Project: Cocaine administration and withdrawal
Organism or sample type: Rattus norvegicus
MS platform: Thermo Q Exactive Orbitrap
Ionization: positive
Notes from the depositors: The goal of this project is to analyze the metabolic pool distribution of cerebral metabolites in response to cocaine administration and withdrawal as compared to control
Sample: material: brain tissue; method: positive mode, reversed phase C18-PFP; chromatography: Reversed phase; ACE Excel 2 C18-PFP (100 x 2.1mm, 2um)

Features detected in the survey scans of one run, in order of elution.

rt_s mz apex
221 272.0 2.8e4
221 951.7 2.8e4
221 385.0 2.7e4
221 403.1 2.7e4
222 429.9 1.1e5
222 359.2 7.5e4
222 476.4 7.3e4
222 400.1 6.1e4
222 402.0 6.0e4
222 409.0 5.5e4
222 410.0 5.3e4
222 416.9 4.6e4
222 363.2 4.3e4
222 477.3 4.2e4
222 408.1 4.0e4
222 490.0 3.7e4
222 317.9 3.4e4
222 995.4 3.2e4
222 373.2 3.1e4
222 555.7 3.0e4
222 906.1 2.9e4
222 479.2 2.9e4
222 557.9 2.9e4
222 392.1 2.8e4
222 242.1 2.7e4
222 415.9 8.5e4
222 312.8 7.7e4
222 407.0 7.5e4
222 321.0 5.6e4
222 364.2 3.6e4
222 327.0 3.5e4
222 863.4 3.4e4
222 933.0 3.1e4
222 881.7 2.7e4
222 414.8 7.2e4
222 361.2 5.8e4
222 360.2 4.6e4
222 989.6 4.1e4
222 828.4 3.8e4
222 316.0 2.9e4
222 270.0 2.8e4
223 378.0 8.9e4
223 377.0 7.7e4
223 345.2 5.0e4
223 425.9 4.4e4
223 379.1 4.3e4
223 406.2 3.8e4
223 346.2 3.7e4
223 482.4 3.7e4
223 276.1 3.3e4
223 563.1 2.8e4
223 916.3 8.2e4
223 376.1 5.4e4
223 562.3 4.6e4
224 773.1 3.6e4
224 233.1 2.8e4
224 185.2 9.6e4
224 179.4 9.0e4
224 375.2 3.0e4
224 984.2 2.8e4
224 250.1 2.7e4
224 854.0 2.7e4
224 660.9 2.7e4
225 900.9 5.2e4
225 880.9 3.8e4
225 295.1 2.8e4
225 859.4 2.7e4
225 831.8 2.7e4
225 194.2 5.9e4
225 710.5 4.5e4
225 438.4 4.4e4
225 851.8 3.6e4
225 584.3 4.1e4
225 866.9 2.8e4
226 436.8 1.2e5
226 903.9 7.3e4
226 313.1 6.2e4
226 447.9 5.6e4
226 898.1 4.5e4
226 504.4 4.1e4
226 882.9 3.6e4
226 899.2 4.8e4
226 896.2 3.3e4
227 216.1 3.6e4
227 878.7 3.1e4
227 928.3 3.1e4
227 193.2 7.2e4
227 230.1 6.5e4
227 896.7 5.8e4
227 272.0 3.9e4
227 889.6 3.1e4
227 165.1 8.3e4
227 883.8 5.6e4
227 340.2 4.2e4
227 888.7 3.2e4
227 843.7 2.9e4
227 964.4 2.8e4
228 606.5 6.3e4
228 228.1 5.9e4
228 206.9 4.2e4
228 875.5 4.1e4
228 902.1 3.9e4
228 873.6 3.1e4
228 489.4 2.8e4
228 863.2 2.7e4
228 929.7 3.8e4
228 526.5 3.7e4
228 908.7 3.1e4
229 460.3 4.7e4
229 871.6 4.2e4
229 351.1 3.9e4
229 744.4 3.7e4
229 930.3 3.6e4
229 963.9 2.9e4
229 794.4 2.7e4
229 857.5 1.0e5
229 458.8 9.0e4
229 206.1 6.5e4
229 317.3 6.1e4
229 659.9 5.5e4
229 450.2 5.0e4
229 469.7 4.8e4
229 316.2 3.8e4
229 891.0 3.3e4
229 874.6 3.2e4
229 779.7 9.4e4
229 714.8 8.8e4
229 189.0 4.3e4
229 880.2 3.9e4
229 872.1 2.7e4
230 952.7 1.0e5
230 333.2 6.9e4
230 857.9 5.1e4
230 857.0 5.0e4
230 157.2 3.9e4
231 352.1 7.4e4
231 334.2 7.3e4
231 402.1 6.7e4
231 724.9 4.8e4
231 412.2 4.5e4
231 405.1 4.1e4
231 631.1 3.6e4
231 548.4 3.5e4
231 415.2 3.3e4
231 411.2 3.1e4
231 927.6 3.0e4
231 324.3 1.1e5
231 626.0 1.1e5
231 625.0 1.0e5
231 620.8 1.0e5
231 619.8 8.7e4
231 401.1 8.5e4
231 627.1 8.4e4
231 325.3 7.5e4
231 404.1 7.2e4
231 628.3 7.0e4
231 656.1 5.9e4
231 403.2 5.8e4
231 634.7 5.8e4
231 482.8 5.1e4
231 391.1 4.6e4
231 410.1 4.5e4
231 985.4 4.0e4
231 926.1 4.0e4
231 966.8 3.9e4
231 414.2 3.3e4
231 406.2 3.3e4
231 984.1 3.1e4
231 134.3 2.9e4
231 922.0 2.9e4
231 313.3 2.8e4
231 386.2 2.7e4
231 400.2 2.7e4
232 480.7 6.3e4
232 491.8 5.2e4
232 920.5 4.5e4
232 623.8 4.4e4
232 496.4 3.5e4
232 924.2 3.3e4
232 622.5 3.2e4
232 433.1 2.9e4
232 387.2 2.9e4
232 472.5 6.3e4
232 218.1 4.6e4
232 650.4 3.9e4
232 497.1 3.3e4
232 392.1 2.8e4
232 222.1 4.2e4
232 971.3 2.8e4
232 976.7 2.8e4
232 651.2 2.6e4
233 95.6 1.0e5
233 915.3 3.2e4
233 335.1 3.0e4
233 889.2 2.7e4
233 838.1 2.7e4
234 847.0 8.3e4
234 838.5 4.9e4
234 103.2 4.9e4
234 893.5 3.6e4
